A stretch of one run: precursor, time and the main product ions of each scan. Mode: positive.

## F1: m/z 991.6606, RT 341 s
104.105 (15), 184.073 (24), 313.271 (4), 478.333 (5), 496.339 (100), 497.341 (28), 507.268 (19), 508.271 (6), 518.325 (6), 991.675 (6)

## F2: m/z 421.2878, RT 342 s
146.080 (13), 165.089 (24), 175.110 (8), 384.325 (21), 385.334 (10), 386.341 (10), 401.357 (13), 403.370 (11), 419.276 (22), 421.292 (100)

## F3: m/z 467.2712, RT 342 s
149.095 (100), 150.099 (12), 155.009 (22), 174.104 (8), 175.112 (16), 189.127 (98), 190.131 (16), 203.141 (14), 313.272 (17), 411.363 (5)

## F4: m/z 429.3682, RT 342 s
121.102 (7), 145.060 (16), 149.095 (100), 150.098 (13), 175.110 (17), 177.093 (6), 189.127 (93), 203.144 (19), 233.226 (7), 427.278 (7)

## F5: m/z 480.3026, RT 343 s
95.083 (8), 121.099 (9), 135.115 (8), 165.092 (100), 166.094 (10), 179.104 (7), 205.122 (12), 308.292 (12), 339.288 (85), 340.293 (22)

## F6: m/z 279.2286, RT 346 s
81.068 (37), 91.054 (17), 93.069 (27), 95.084 (100), 105.068 (19), 107.083 (30), 109.100 (54), 131.084 (24), 145.100 (15), 173.132 (20)

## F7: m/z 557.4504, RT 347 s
119.086 (16), 145.101 (12), 161.132 (19), 175.148 (15), 187.147 (13), 303.232 (12), 317.246 (12), 521.434 (24), 539.447 (15), 557.456 (100)

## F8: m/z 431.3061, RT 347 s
106.048 (51), 116.032 (35), 145.060 (100), 149.095 (16), 251.238 (23), 280.262 (41), 331.223 (40), 339.223 (18), 355.221 (29), 373.233 (19)

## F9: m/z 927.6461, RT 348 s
317.177 (18), 335.190 (100), 336.191 (17), 353.199 (51), 354.204 (11), 371.211 (10), 595.403 (28), 596.406 (9), 613.414 (11), 631.423 (8)

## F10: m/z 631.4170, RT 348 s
184.069 (4), 317.179 (25), 318.183 (6), 319.227 (6), 333.241 (10), 335.190 (100), 336.193 (17), 353.199 (37), 354.206 (7), 358.200 (3)

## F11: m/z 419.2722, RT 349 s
165.088 (6), 317.177 (17), 335.189 (28), 339.227 (7), 353.197 (7), 384.326 (10), 385.330 (6), 401.353 (7), 417.259 (11), 419.275 (100)

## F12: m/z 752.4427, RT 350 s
162.022 (13), 165.091 (21), 166.094 (4), 179.049 (53), 233.061 (15), 308.091 (100), 309.094 (11), 310.089 (4), 417.262 (4), 427.358 (5)

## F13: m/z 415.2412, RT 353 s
105.070 (5), 147.114 (6), 173.134 (5), 175.145 (4), 313.213 (56), 314.217 (9), 320.260 (4), 337.215 (9), 355.222 (5), 415.246 (100)

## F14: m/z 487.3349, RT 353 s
148.003 (13), 173.131 (47), 175.149 (12), 177.162 (100), 178.052 (12), 187.147 (55), 233.154 (19), 247.169 (21), 337.272 (16), 487.338 (100)

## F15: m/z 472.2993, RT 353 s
134.060 (6), 153.041 (5), 160.038 (12), 178.050 (53), 196.060 (100), 197.062 (7), 354.243 (3), 372.256 (5), 454.299 (4), 472.305 (18)

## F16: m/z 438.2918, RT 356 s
109.100 (2), 155.011 (7), 266.229 (3), 266.283 (100), 267.287 (22), 268.288 (2), 284.294 (19), 285.298 (7), 364.259 (4), 438.297 (7)

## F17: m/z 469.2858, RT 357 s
98.983 (42), 149.097 (6), 155.010 (100), 160.041 (4), 173.019 (4), 178.049 (7), 189.129 (3), 190.130 (2), 196.060 (13), 229.047 (4)

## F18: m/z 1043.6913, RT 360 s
104.106 (9), 184.073 (21), 504.344 (5), 522.355 (100), 523.358 (26), 524.360 (5), 1043.703 (12)

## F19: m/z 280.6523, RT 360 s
104.106 (51), 112.989 (31), 125.000 (33), 136.932 (33), 162.945 (31), 172.953 (31), 184.074 (100), 190.965 (28), 198.967 (30), 216.979 (43)

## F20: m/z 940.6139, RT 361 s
104.106 (25), 184.073 (2), 485.264 (60), 486.267 (14), 487.269 (2), 522.354 (4), 544.337 (100), 545.339 (27), 546.344 (5)

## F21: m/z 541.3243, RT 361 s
104.106 (39), 144.080 (21), 146.981 (17), 184.072 (9), 339.290 (20), 379.309 (6), 475.213 (7), 485.263 (100), 486.268 (7), 504.345 (8)

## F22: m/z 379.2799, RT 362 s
91.052 (28), 95.085 (100), 105.069 (42), 109.100 (31), 121.099 (29), 131.084 (40), 133.100 (34), 145.100 (29), 159.118 (48), 161.131 (26)

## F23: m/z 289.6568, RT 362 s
95.086 (26), 107.084 (33), 124.998 (28), 133.099 (24), 184.074 (68), 196.930 (28), 214.942 (69), 252.952 (25), 256.003 (100), 272.991 (33)

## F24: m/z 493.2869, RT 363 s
104.106 (18), 121.103 (21), 155.010 (100), 165.088 (33), 184.074 (44), 196.055 (20), 202.052 (16), 265.252 (15), 339.289 (86), 340.295 (23)

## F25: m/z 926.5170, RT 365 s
171.112 (22), 211.143 (18), 274.085 (26), 371.138 (74), 456.229 (18), 484.223 (100), 485.227 (17), 597.305 (49), 668.340 (32), 739.381 (20)

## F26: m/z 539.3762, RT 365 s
113.060 (3), 144.080 (100), 145.084 (12), 236.236 (6), 248.239 (6), 348.290 (3), 379.260 (3), 379.311 (22), 380.312 (7), 408.306 (6)

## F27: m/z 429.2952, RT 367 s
181.122 (26), 185.131 (24), 229.160 (34), 267.175 (44), 285.185 (32), 297.222 (24), 315.230 (32), 393.279 (42), 411.289 (100), 412.292 (25)

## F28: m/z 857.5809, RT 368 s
279.207 (3), 297.221 (4), 315.231 (33), 316.235 (9), 393.283 (6), 411.288 (25), 412.292 (7), 429.299 (100), 430.304 (32), 431.304 (5)

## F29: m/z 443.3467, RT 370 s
147.117 (11), 149.093 (17), 151.076 (12), 165.090 (100), 166.091 (11), 177.089 (12), 191.106 (16), 196.066 (15), 203.107 (25), 205.121 (24)

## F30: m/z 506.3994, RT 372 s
104.106 (80), 105.108 (6), 132.101 (21), 133.100 (3), 184.074 (2), 346.239 (2), 503.357 (3), 506.405 (100)

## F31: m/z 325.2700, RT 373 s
95.085 (76), 107.084 (37), 109.101 (100), 119.084 (44), 121.100 (41), 133.100 (44), 135.117 (48), 149.133 (57), 163.148 (35), 289.250 (49)

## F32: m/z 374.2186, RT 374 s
120.082 (8), 130.064 (100), 131.066 (9), 135.117 (12), 213.141 (8), 241.131 (12), 242.140 (9), 245.166 (89), 246.167 (30), 257.165 (30)

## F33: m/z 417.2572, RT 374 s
137.057 (34), 163.075 (17), 165.091 (14), 177.091 (36), 191.107 (26), 313.214 (15), 317.246 (21), 357.243 (18), 415.247 (23), 417.261 (100)

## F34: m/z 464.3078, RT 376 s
149.093 (15), 155.010 (7), 178.052 (8), 189.127 (13), 292.261 (8), 292.299 (100), 293.303 (18), 310.306 (20), 311.310 (10), 464.314 (10)

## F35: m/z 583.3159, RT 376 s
98.983 (22), 155.009 (100), 267.266 (11), 317.062 (6), 337.194 (7), 341.307 (26), 342.307 (9), 547.308 (5), 558.015 (12), 565.317 (9)

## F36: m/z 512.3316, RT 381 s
135.115 (54), 136.038 (51), 154.050 (45), 177.126 (79), 184.073 (97), 191.143 (42), 236.091 (83), 341.284 (65), 494.326 (100), 512.339 (99)

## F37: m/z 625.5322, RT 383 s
259.242 (8), 277.252 (5), 295.263 (15), 393.970 (6), 477.990 (8), 540.008 (18), 541.008 (8), 558.016 (5), 622.029 (100), 623.033 (69)

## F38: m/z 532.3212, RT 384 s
135.116 (4), 166.051 (4), 242.118 (17), 243.121 (4), 260.128 (9), 354.242 (44), 355.245 (12), 372.253 (100), 373.256 (27), 374.262 (4)

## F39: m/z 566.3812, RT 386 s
151.075 (3), 165.091 (100), 166.094 (12), 177.089 (3), 179.106 (2), 191.107 (3), 205.122 (6), 358.282 (2), 427.357 (11), 428.359 (4)

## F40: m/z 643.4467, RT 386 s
317.208 (100), 318.211 (22), 319.218 (4), 349.233 (14), 367.152 (3)

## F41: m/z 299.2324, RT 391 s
93.069 (11), 121.030 (12), 128.042 (11), 147.082 (13), 158.187 (68), 181.085 (13), 186.221 (100), 187.115 (25), 188.108 (16), 197.128 (10)

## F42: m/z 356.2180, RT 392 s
103.053 (11), 117.070 (6), 131.048 (12), 133.102 (4), 135.043 (100), 157.066 (6), 161.061 (11), 173.057 (4), 175.078 (5), 187.071 (7)

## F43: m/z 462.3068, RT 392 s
165.091 (18), 198.126 (59), 210.127 (30), 211.135 (38), 266.190 (39), 270.123 (40), 278.193 (17), 279.198 (28), 338.185 (100), 406.248 (38)

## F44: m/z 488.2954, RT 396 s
148.038 (24), 153.040 (18), 166.049 (48), 192.069 (15), 352.227 (77), 353.224 (18), 370.238 (100), 371.244 (16), 388.249 (85), 389.251 (21)

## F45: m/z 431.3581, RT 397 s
136.111 (23), 148.113 (30), 161.132 (50), 255.210 (37), 273.221 (88), 370.346 (100), 371.351 (25), 387.376 (23), 414.337 (71), 431.363 (32)

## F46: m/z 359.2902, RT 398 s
95.084 (41), 107.084 (61), 109.101 (44), 121.100 (59), 133.100 (32), 135.116 (100), 147.116 (26), 149.132 (69), 161.132 (23), 163.148 (28)

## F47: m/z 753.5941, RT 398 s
149.132 (11), 163.147 (9), 195.138 (13), 209.154 (8), 249.184 (10), 263.201 (8), 323.274 (11), 341.284 (17), 359.294 (100), 360.297 (28)

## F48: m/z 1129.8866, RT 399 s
195.138 (4), 209.154 (3), 223.170 (3), 249.185 (3), 323.274 (5), 341.284 (14), 342.287 (3), 359.294 (100), 360.297 (25), 361.301 (3)

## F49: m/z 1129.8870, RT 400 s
149.132 (3), 195.138 (4), 209.153 (3), 249.185 (3), 263.200 (3), 323.273 (5), 341.284 (14), 342.287 (4), 359.294 (100), 360.297 (24)

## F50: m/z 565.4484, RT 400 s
135.116 (23), 149.132 (33), 163.148 (21), 177.162 (18), 195.138 (23), 249.185 (17), 323.272 (21), 341.283 (19), 359.294 (100), 360.297 (31)

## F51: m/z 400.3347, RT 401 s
85.028 (61), 95.085 (56), 107.084 (84), 109.101 (56), 121.100 (82), 135.116 (100), 149.132 (91), 163.148 (64), 323.274 (65), 359.293 (66)

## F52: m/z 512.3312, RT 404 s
135.116 (28), 149.132 (28), 154.049 (22), 163.147 (23), 177.127 (40), 236.092 (44), 323.273 (47), 341.284 (57), 494.326 (100), 495.331 (32)

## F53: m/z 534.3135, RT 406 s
104.107 (10), 114.089 (8), 124.995 (3), 184.069 (10), 372.240 (5), 500.418 (8), 516.313 (4), 531.368 (4), 532.376 (4), 534.320 (100)

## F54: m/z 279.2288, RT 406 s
91.053 (70), 93.068 (47), 95.083 (100), 105.068 (45), 107.086 (41), 109.102 (50), 121.100 (45), 131.085 (38), 145.102 (23), 147.118 (45)

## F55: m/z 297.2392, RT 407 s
91.053 (24), 93.068 (24), 95.084 (36), 105.069 (43), 119.084 (50), 121.100 (31), 131.084 (27), 145.101 (27), 147.117 (100), 163.110 (25)

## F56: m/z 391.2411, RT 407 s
119.082 (7), 177.092 (11), 189.005 (14), 209.007 (7), 225.040 (17), 255.065 (8), 267.060 (8), 331.224 (11), 353.206 (7), 391.245 (100)

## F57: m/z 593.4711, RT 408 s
95.084 (15), 109.100 (13), 113.095 (10), 121.100 (11), 147.116 (22), 149.133 (12), 165.127 (11), 261.223 (14), 279.232 (100), 280.233 (20)

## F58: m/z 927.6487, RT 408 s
271.122 (5), 335.190 (24), 336.194 (4), 353.200 (100), 354.203 (18), 371.212 (8), 376.214 (3), 631.423 (65), 632.429 (25), 633.429 (5)

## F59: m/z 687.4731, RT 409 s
319.224 (45), 320.227 (11), 331.221 (5), 353.159 (3), 391.245 (100), 392.248 (23), 393.249 (3)

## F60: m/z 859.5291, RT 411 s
357.237 (1), 391.242 (1), 395.142 (1), 414.309 (1), 463.304 (1), 491.294 (1), 493.317 (1), 549.365 (1), 563.248 (1), 859.538 (100)

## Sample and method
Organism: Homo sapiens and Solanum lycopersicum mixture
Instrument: maXis
Sample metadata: extract: 70/30 methanol/water, SPE Oasis HLB; serum percent: 0; material: mixture of human serum (NIST SRM 1950), human fecal extracts and tomato seedling extract
Title: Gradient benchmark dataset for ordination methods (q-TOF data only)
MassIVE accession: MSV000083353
